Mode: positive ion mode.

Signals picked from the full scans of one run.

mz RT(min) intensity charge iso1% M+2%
154.984 10.30 1.9e1 - - -
141.958 10.32 5.4e1 - - -
367.135 10.32 9.1e0 - - -
111.982 10.33 2.1e1 - - -
112.517 10.33 1.2e1 - - -
128.952 10.33 5.9e1 - - -
117.954 10.35 9.1e0 - - -
171.995 10.35 9.1e0 - - -
368.161 10.35 8.1e0 - - -
124.953 10.35 8.1e0 - - -
260.876 10.38 9.1e0 - - -
143.958 10.39 3.0e1 - - -
130.964 10.40 4.2e1 - - -
241.883 10.40 3.6e1 - - -
101.066 10.40 1.1e1 - - -
303.889 10.40 1.0e1 - - -
186.960 10.41 5.9e1 - - -
128.950 10.41 4.6e1 - - -
111.518 10.41 2.4e1 - - -
112.958 10.43 1.4e1 - - -
159.959 10.44 1.1e1 - - -
140.950 10.44 8.5e0 - - -
115.963 10.45 2.4e1 - - -
115.966 10.46 2.4e1 - - -
154.986 10.46 1.6e1 - - -
137.956 10.46 1.0e1 - - -
518.319 10.47 6.7e1 - - -
519.333 10.49 2.4e1 - - -
145.930 10.49 2.0e1 - - -
184.986 10.50 2.2e1 - - -
158.004 10.50 1.7e1 - - -
128.949 10.51 5.3e1 - - -
140.992 10.51 1.7e1 - - -
144.983 10.51 1.1e1 - - -
182.971 10.52 2.2e1 - - -
143.953 10.53 2.5e1 - - -
111.518 10.54 2.4e1 - - -
113.013 10.54 1.7e1 - - -
241.885 10.55 2.6e1 - - -
114.967 10.55 1.2e1 - - -
156.962 10.55 1.2e1 - - -
128.952 10.56 6.2e1 - - -
165.982 10.56 1.7e1 - - -
117.953 10.56 1.4e1 - - -
112.959 10.58 2.0e1 - - -
100.008 10.58 9.1e0 - - -
353.265 10.59 6.2e1 - - -
730.286 10.60 2.9e1 - - -
112.516 10.60 1.3e1 - - -
313.237 10.60 8.1e0 - - -
700.351 10.60 3.6e1 - - -
157.086 10.60 1.8e1 - - -
140.990 10.60 1.7e1 - - -
169.979 10.62 2.0e1 - - -
114.074 10.62 9.1e0 - - -
111.520 10.63 2.2e1 - - -
158.000 10.63 1.9e1 - - -
695.399 10.63 1.3e1 - - -
130.005 10.64 1.0e1 - - -
141.960 10.65 5.2e1 - - -
142.987 10.65 1.0e1 - - -
100.956 10.66 9.0e0 - - -
477.289 10.68 2.2e1 - - -
165.986 10.68 1.1e1 - - -
143.962 10.69 2.2e1 - - -
169.975 10.69 1.6e1 - - -
492.263 10.71 2.1e1 - - -
157.078 10.71 1.7e1 - - -
130.964 10.72 3.2e1 - - -
100.008 10.72 1.1e1 - - -
184.981 10.73 2.4e1 - - -
540.298 10.73 2.0e1 - - -
286.620 10.73 9.1e0 - - -
176.958 10.73 8.1e0 - - -
128.948 10.74 4.0e1 - - -
241.883 10.76 3.3e1 - - -
256.297 10.77 8.1e0 - - -
113.016 10.77 1.5e1 - - -
117.956 10.78 1.4e1 - - -
186.957 10.79 5.3e1 - - -
159.963 10.80 1.2e1 - - -
113.963 10.81 6.6e1 - - -
158.004 10.81 1.4e1 - - -
130.966 10.82 3.0e1 - - -
156.983 10.82 1.3e1 - - -
126.964 10.82 9.1e0 - - -
110.019 10.83 3.1e1 - - -
154.983 10.83 1.9e1 - - -
141.959 10.84 5.7e1 - - -
184.986 10.85 2.9e1 - - -
112.517 10.86 1.5e1 - - -
140.960 10.86 9.1e0 - - -
111.977 10.87 1.7e1 - - -
100.009 10.87 1.1e1 - - -
114.964 10.88 1.1e1 - - -
186.961 10.89 4.7e1 - - -
184.980 10.89 2.6e1 - - -
101.070 10.89 1.4e1 - - -
141.987 10.90 1.4e1 - - -
128.951 10.91 4.4e1 - - -
117.958 10.91 9.1e0 - - -
112.960 10.92 1.9e1 - - -
111.519 10.93 2.5e1 - - -
156.979 10.93 1.1e1 - - -
138.970 10.95 1.0e1 - - -
277.216 10.97 5.0e1 - - -
165.979 11.00 1.3e1 - - -
145.956 11.01 1.5e1 - - -
112.515 11.01 1.4e1 - - -
101.072 11.01 9.1e0 - - -
157.083 11.02 1.8e1 - - -
140.993 11.03 2.0e1 - - -
171.992 11.04 8.1e0 - - -
182.984 11.04 1.3e1 - - -
113.964 11.05 5.8e1 1 14 -
113.017 11.05 1.5e1 - - -
141.957 11.07 5.8e1 - - -
241.885 11.08 3.0e1 - - -
115.962 11.08 2.9e1 - - -
165.985 11.08 1.1e1 - - -
169.980 11.09 1.2e1 - - -
113.012 11.11 1.8e1 - - -
163.992 11.11 1.2e1 - - -
154.986 11.13 2.0e1 - - -
111.519 11.15 3.2e1 - - -
114.965 11.15 1.3e1 - - -
113.963 11.19 5.9e1 - - -
111.517 11.19 2.8e1 - - -
291.192 11.20 5.9e1 - - -
115.964 11.20 2.9e1 - - -
140.996 11.21 2.1e1 - - -
157.083 11.21 1.6e1 - - -
478.297 11.22 4.9e1 - - -
157.998 11.23 1.3e1 - - -
143.959 11.26 3.2e1 - - -
182.981 11.26 2.3e1 - - -
159.968 11.27 1.2e1 - - -
114.016 11.27 9.1e0 - - -
110.016 11.28 3.8e1 - - -
101.006 11.29 1.1e1 - - -
100.013 11.30 1.3e1 - - -
172.978 11.31 9.1e0 - - -
130.966 11.31 3.9e1 - - -
124.955 11.31 9.1e0 - - -
184.984 11.32 2.6e1 - - -
112.513 11.32 2.0e1 - - -
171.994 11.32 9.2e0 - - -
186.958 11.34 5.1e1 - - -
143.956 11.34 2.7e1 - - -
113.015 11.34 1.8e1 - - -
165.984 11.34 1.2e1 - - -
243.884 11.35 1.4e1 - - -
139.986 11.36 4.3e1 - - -
111.520 11.36 2.6e1 - - -
140.991 11.38 2.2e1 - - -
101.073 11.38 1.5e1 - - -
158.003 11.38 1.2e1 - - -
147.966 11.38 8.1e0 - - -
112.955 11.39 9.3e0 - - -
141.962 11.40 5.9e1 - - -
186.959 11.40 4.3e1 - - -
128.950 11.41 4.1e1 - - -
141.956 11.43 4.9e1 - - -
157.078 11.43 1.7e1 - - -
111.980 11.44 1.6e1 - - -
333.236 11.45 3.2e1 - - -
112.518 11.45 1.7e1 - - -
113.011 11.45 1.6e1 - - -
259.210 11.45 9.2e0 - - -
139.984 11.46 4.0e1 - - -
169.974 11.46 1.6e1 - - -
145.924 11.47 8.6e0 - - -
130.966 11.48 2.6e1 - - -
528.234 11.48 1.3e1 - - -
500.269 11.48 1.3e1 - - -
153.980 11.48 8.7e0 - - -
469.233 11.51 3.8e1 - - -
101.009 11.52 8.1e0 - - -
523.311 11.53 1.1e1 - - -
522.333 11.54 4.7e1 - - -
128.952 11.54 3.8e1 - - -
115.962 11.54 3.3e1 - - -
452.230 11.54 3.0e1 - - -
130.963 11.55 2.5e1 - - -
243.886 11.55 1.8e1 - - -
112.514 11.55 1.6e1 - - -
223.980 11.56 1.0e1 - - -
138.975 11.58 1.1e1 - - -
165.982 11.59 1.3e1 - - -
186.956 11.59 4.3e1 - - -
158.000 11.59 1.4e1 - - -
140.958 11.59 1.3e1 - - -
159.968 11.60 1.2e1 - - -
353.266 11.61 6.3e1 - - -
568.209 11.61 1.0e1 - - -
537.297 11.62 6.8e1 1 31 -
261.224 11.62 1.1e1 - - -
112.513 11.64 2.0e1 - - -
354.279 11.64 1.6e1 - - -
100.007 11.68 1.4e1 - - -
169.978 11.70 1.2e1 - - -
137.960 11.71 9.1e0 - - -
130.964 11.74 1.9e1 - - -
140.954 11.74 1.4e1 - - -
159.966 11.75 1.1e1 - - -
114.972 11.75 9.1e0 - - -
184.981 11.76 4.4e1 - - -
313.896 11.76 1.0e1 - - -
279.235 11.76 1.0e1 - - -
139.988 11.78 4.6e1 - - -
111.980 11.78 1.4e1 - - -
113.016 11.79 2.0e1 - - -
100.953 11.79 1.2e1 - - -
102.030 11.79 8.1e0 - - -
141.960 11.80 5.8e1 - - -
522.283 11.80 2.5e1 - - -
171.998 11.80 8.1e0 - - -
101.074 11.81 1.4e1 - - -
182.971 11.81 3.2e1 - - -
115.963 11.81 2.8e1 - - -
100.507 11.82 4.8e1 - - -
186.955 11.83 3.9e1 - - -
140.951 11.83 1.5e1 - - -
112.515 11.84 2.5e1 - - -
110.016 11.85 3.9e1 - - -
165.985 11.85 1.7e1 - - -
223.990 11.85 1.7e1 - - -
112.966 11.85 1.2e1 - - -
101.066 11.86 1.3e1 - - -
137.966 11.86 1.0e1 - - -
141.954 11.86 5.0e1 - - -
128.948 11.87 2.8e1 - - -
159.967 11.87 1.3e1 - - -
101.504 11.87 1.1e1 - - -
496.333 11.88 4.1e1 - - -
111.979 11.88 2.4e1 - - -
125.967 11.88 9.1e0 - - -
178.984 11.89 8.1e0 - - -
143.961 11.90 4.1e1 - - -
489.253 11.90 1.7e1 - - -
471.236 11.90 1.1e1 - - -
258.878 11.90 1.0e1 - - -
111.519 11.91 3.8e1 - - -
241.887 11.91 3.3e1 - - -
140.995 11.91 3.0e1 - - -
186.960 11.92 4.3e1 - - -
100.006 11.96 1.4e1 - - -
100.509 11.97 4.8e1 - - -
138.973 11.97 1.2e1 - - -
128.952 11.97 2.6e1 - - -
182.971 11.98 3.6e1 - - -
577.389 11.98 2.9e1 - - -
130.965 11.98 1.7e1 - - -
139.986 11.99 5.1e1 - - -
572.436 11.99 2.1e1 - - -
111.982 11.99 9.4e0 - - -
113.012 12.00 2.2e1 - - -
101.009 12.00 8.1e0 - - -
528.404 12.02 4.6e1 - - -
511.383 12.02 1.5e1 - - -
533.357 12.02 4.5e1 - - -
165.986 12.02 1.8e1 - - -
117.956 12.02 9.4e0 - - -
128.950 12.03 3.1e1 - - -
158.959 12.04 5.3e1 - - -
459.321 12.04 2.8e1 - - -
130.966 12.04 2.2e1 - - -
291.250 12.05 4.1e1 - - -
467.358 12.05 2.7e1 - - -
322.293 12.05 2.6e1 - - -
423.329 12.06 5.4e1 - - -
113.963 12.06 5.2e1 - - -
454.375 12.06 3.4e1 - - -
503.362 12.06 1.2e1 - - -
186.964 12.07 4.3e1 - - -
124.958 12.07 9.0e0 - - -
410.343 12.08 4.5e1 - - -
336.285 12.08 4.2e1 - - -
157.084 12.08 1.7e1 - - -
169.980 12.08 1.0e1 - - -
158.001 12.09 1.3e1 - - -
141.958 12.10 5.9e1 - - -
223.991 12.10 1.7e1 - - -
243.882 12.10 1.7e1 - - -
112.516 12.11 2.5e1 - - -
154.987 12.11 1.2e1 - - -
415.301 12.12 4.7e1 - - -
115.963 12.13 3.2e1 - - -
140.994 12.13 2.9e1 - - -
112.963 12.13 1.2e1 - - -
241.883 12.14 2.6e1 - - -
144.980 12.14 1.1e1 - - -
140.951 12.15 1.8e1 - - -
327.247 12.16 3.0e1 - - -
100.014 12.17 1.3e1 - - -
169.973 12.17 1.0e1 - - -
518.308 12.18 9.3e0 - - -
371.276 12.19 5.4e1 - - -
130.965 12.19 2.0e1 - - -
111.977 12.19 1.8e1 - - -
154.959 12.19 1.3e1 - - -
110.014 12.20 2.7e1 - - -
415.299 12.21 3.9e1 - - -
349.292 12.21 2.0e1 - - -
532.378 12.21 1.1e1 - - -
178.980 12.21 8.1e0 - - -
493.295 12.22 1.4e1 - - -
165.984 12.23 2.0e1 - - -
158.961 12.24 5.7e1 - - -
449.283 12.24 2.0e1 - - -
182.963 12.24 2.8e1 - - -
283.220 12.24 1.9e1 - - -
372.282 12.24 1.4e1 - - -
154.992 12.26 1.2e1 - - -
169.977 12.26 1.1e1 - - -
101.005 12.26 9.1e0 - - -
143.960 12.28 4.3e1 - - -
154.963 12.29 1.5e1 - - -
114.966 12.29 1.2e1 - - -
349.300 12.29 1.1e1 - - -
144.977 12.29 9.3e0 - - -
295.885 12.29 8.1e0 - - -
182.966 12.30 3.7e1 - - -
157.082 12.30 1.6e1 - - -
140.953 12.30 1.6e1 - - -
156.990 12.30 1.2e1 - - -
159.964 12.30 1.1e1 - - -
108.963 12.30 8.1e0 - - -
145.957 12.30 2.0e1 - - -
137.964 12.31 1.5e1 - - -
101.506 12.31 9.3e0 - - -
139.987 12.32 5.5e1 - - -
186.959 12.32 4.7e1 - - -
241.882 12.32 2.2e1 - - -
101.011 12.32 1.0e1 - - -
139.984 12.33 5.1e1 - - -
145.950 12.35 2.5e1 - - -
144.979 12.35 1.5e1 - - -
101.006 12.35 1.4e1 - - -
117.960 12.35 9.1e0 - - -
243.881 12.36 1.8e1 - - -
313.897 12.36 8.1e0 - - -
100.013 12.37 1.4e1 - - -
142.993 12.37 9.9e0 - - -
169.976 12.38 1.0e1 - - -
158.962 12.39 5.9e1 - - -
110.016 12.40 3.9e1 - - -
140.998 12.40 3.1e1 - - -
142.988 12.40 1.2e1 - - -
182.962 12.41 3.7e1 - - -
165.982 12.41 1.9e1 - - -
241.886 12.41 3.0e1 - - -
128.948 12.42 2.7e1 - - -
157.079 12.42 2.0e1 - - -
117.957 12.42 1.5e1 - - -
284.908 12.43 1.4e1 - - -
144.986 12.44 1.2e1 - - -
184.986 12.45 4.4e1 - - -
128.953 12.45 2.2e1 - - -
140.950 12.45 1.6e1 - - -
125.962 12.46 1.2e1 - - -
154.965 12.46 2.7e1 - - -
243.886 12.46 2.3e1 - - -
100.010 12.47 1.4e1 - - -
158.958 12.48 4.5e1 - - -
111.518 12.48 4.4e1 - - -
101.070 12.48 1.8e1 - - -
184.982 12.49 3.9e1 - - -
128.948 12.49 2.3e1 - - -
145.958 12.51 2.2e1 - - -
101.500 12.52 1.0e1 - - -
137.967 12.52 2.4e1 - - -
223.986 12.53 2.4e1 - - -
112.964 12.53 1.1e1 - - -
241.882 12.55 3.2e1 - - -
182.964 12.56 4.3e1 - - -
143.958 12.57 4.8e1 - - -
301.139 12.58 6.2e1 - - -
149.024 12.60 3.4e1 - - -
137.961 12.60 1.3e1 - - -
130.961 12.60 1.3e1 - - -
169.979 12.60 8.1e0 - - -
562.391 12.61 9.1e0 - - -
517.362 12.63 2.4e1 - - -
113.016 12.63 2.0e1 - - -
140.955 12.63 1.9e1 - - -
143.067 12.63 9.1e0 - - -
140.994 12.63 4.0e1 - - -
140.951 12.63 2.2e1 - - -
223.990 12.63 1.9e1 - - -
101.506 12.63 1.4e1 - - -
130.966 12.64 1.9e1 - - -
186.969 12.65 3.6e1 - - -
182.962 12.66 3.3e1 - - -
474.333 12.66 1.1e1 - - -
141.953 12.67 3.2e1 - - -
101.071 12.67 1.7e1 - - -
138.974 12.68 1.7e1 - - -
195.989 12.68 1.1e1 - - -
223.984 12.68 2.1e1 - - -
